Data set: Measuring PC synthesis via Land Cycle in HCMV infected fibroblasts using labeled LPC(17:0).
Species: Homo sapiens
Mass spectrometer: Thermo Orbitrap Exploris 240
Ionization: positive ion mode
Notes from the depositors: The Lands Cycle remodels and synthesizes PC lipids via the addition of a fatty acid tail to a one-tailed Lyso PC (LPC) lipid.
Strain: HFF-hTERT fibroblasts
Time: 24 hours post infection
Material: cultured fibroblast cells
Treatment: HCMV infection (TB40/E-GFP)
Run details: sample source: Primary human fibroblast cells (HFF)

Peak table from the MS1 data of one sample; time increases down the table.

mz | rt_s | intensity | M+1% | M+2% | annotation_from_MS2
663.4536 | 450 | 9.3e6 | 36 | 9 |
774.5437 | 450 | 6.9e6 | 51 | 25 | C45H77NO7P+
780.5531 | 450 | 4.2e6 | 61 | - | C44H79NO8P+
740.5204 | 450 | 3.6e6 | 48 | - |
823.6023 | 450 | 2.6e6 | - | - |
1483.1491 | 450 | 1.9e6 | 60 | - |
1532.1617 | 450 | 1.5e6 | 85 | - |
1537.1950 | 450 | 1.1e6 | 93 | - |
760.5849 | 450 | 7.8e8 | 47 | 13 | C42H82NO8P [M+H]+
1520.1625 | 450 | 8.6e6 | 97 | 36 |
1525.1940 | 450 | 5.9e6 | 88 | 52 |
1478.1151 | 450 | 3.0e6 | - | - |
774.0915 | 450 | 1.4e6 | - | - |
772.0782 | 451 | 1.2e6 | - | - |
1510.1183 | 452 | 1.9e6 | 89 | 50 |
765.6160 | 452 | 3.1e8 | 47 | 12 |
750.5432 | 452 | 2.2e7 | 46 | 11 | C43H77NO7P+
782.5668 | 452 | 2.0e7 | 42 | - | C42H82NNaO8P+
764.6104 | 452 | 1.3e7 | - | - |
1265.8454 | 452 | 6.4e6 | 86 | 30 |
827.6317 | 452 | 5.3e6 | 57 | 15 |
768.5892 | 452 | 4.2e6 | 48 | - | C44H83NO7P+
822.6008 | 452 | 3.8e6 | - | - |
745.6204 | 452 | 3.5e6 | 61 | - |
688.5272 | 452 | 3.3e6 | 60 | - | C38H74NO7P [M+H]+
792.5899 | 452 | 2.3e6 | 55 | - |
1337.8666 | 452 | 2.0e6 | 83 | 44 |
745.5932 | 452 | 1.9e6 | - | - |
1359.8478 | 452 | 1.7e6 | 71 | 24 |
706.5735 | 452 | 1.6e6 | 40 | - |
1287.8268 | 452 | 1.6e6 | 68 | - |
565.5661 | 452 | 1.3e6 | 31 | - |
798.5407 | 452 | 1.1e6 | - | - |
712.5282 | 452 | 1.1e6 | 54 | - |
1530.2247 | 452 | 1.0e6 | 112 | - |
772.5255 | 453 | 2.0e6 | 54 | - | C43H76NNaO7P+
1528.2058 | 453 | 1.0e6 | - | - |
1509.1643 | 454 | 1.3e6 | - | - |
1527.1222 | 454 | 1.3e6 | - | - |
766.5384 | 455 | 4.4e6 | 40 | - |
818.6059 | 455 | 1.9e6 | - | - | PC O-40:7, C48H84NO7P [M+H]+
1504.1319 | 455 | 1.7e6 | 127 | - |
785.0844 | 455 | 1.2e6 | - | - |
744.5540 | 455 | 3.5e7 | 44 | - |
730.5745 | 455 | 3.1e6 | 44 | - |
792.5538 | 456 | 6.3e6 | 58 | - | C45H79NO8P+
706.5382 | 456 | 3.2e6 | 46 | - |
1551.2099 | 456 | 1.2e6 | 75 | 74 |
1573.1975 | 456 | 1.1e6 | 57 | - |
786.6004 | 456 | 3.2e8 | 50 | 14 |
540.5348 | 456 | 8.8e6 | 30 | 9 |
834.6004 | 456 | 5.0e6 | 60 | - | C48H84NO8P [M+H]+
1546.1793 | 456 | 2.0e6 | 109 | 52 |
1530.1487 | 456 | 1.2e6 | 104 | - |
819.6089 | 456 | 1.0e6 | - | - |
776.5609 | 457 | 1.5e6 | - | - | C45H79NO7P+
1536.1029 | 457 | 1.0e6 | - | - |
762.5455 | 458 | 8.2e6 | 51 | - |
714.5429 | 458 | 1.5e6 | 44 | - | C40H77NO7P+
784.5250 | 458 | 1.1e6 | 56 | - |
768.5537 | 458 | 2.7e7 | 52 | - |
808.5826 | 458 | 1.0e7 | 51 | - |
795.6088 | 458 | 4.1e6 | - | - |
790.5339 | 458 | 3.0e6 | 50 | - |
1572.1947 | 458 | 1.1e6 | - | - |
268.2998 | 461 | 3.2e6 | - | - |
748.5851 | 461 | 1.0e8 | 47 | 12 |
753.6165 | 461 | 4.8e7 | 44 | 12 |
810.6006 | 461 | 3.4e7 | 50 | - | C46H85NO8P+
534.5242 | 461 | 1.1e7 | 37 | 8 | C35H68NO2+
738.5436 | 461 | 8.3e6 | 46 | - | C42H77NO7P+
794.6055 | 461 | 8.1e6 | - | - |
815.6318 | 461 | 4.7e6 | 53 | - |
574.5168 | 461 | 1.4e6 | 42 | - |
803.6318 | 462 | 3.6e7 | 50 | - |
791.6317 | 462 | 2.6e7 | 49 | 13 |
798.6005 | 462 | 2.4e7 | 62 | - | C45H84NO8P [M+H]+
756.5541 | 462 | 7.6e6 | 43 | - |
754.5360 | 462 | 4.9e6 | 51 | - |
552.5348 | 462 | 4.9e6 | 44 | - | Cer 35:1;O2, C35H69NO3 [M+H]+
809.6528 | 462 | 1.8e6 | 43 | - |
820.6201 | 462 | 1.4e6 | - | - |
653.6554 | 462 | 1.4e6 | - | - |
1518.1493 | 462 | 1.2e6 | 105 | - |
732.5539 | 462 | 6.0e7 | 48 | - |
737.5852 | 462 | 9.8e6 | 40 | - |
718.5745 | 462 | 9.7e6 | 44 | - | C40H80NO7P [M+H]+
794.5693 | 462 | 4.5e6 | 54 | - |
591.5345 | 462 | 1.8e6 | 50 | - |
1561.1974 | 462 | 1.2e6 | - | - |
1108.7720 | 463 | 2.4e6 | 62 | 29 |
1464.1000 | 463 | 1.7e6 | 86 | 49 |
1511.1793 | 463 | 1.4e6 | 82 | - |
1506.1502 | 463 | 1.3e6 | 119 | 64 |
838.6231 | 463 | 1.1e6 | - | - |
1565.2265 | 463 | 1.1e6 | - | - |
764.6395 | 464 | 7.5e6 | 56 | - |
537.5352 | 464 | 3.6e6 | 37 | - |
747.6372 | 464 | 2.4e6 | - | - | C42H87N2O6P [M+H]+
797.6529 | 464 | 1.1e6 | - | - |
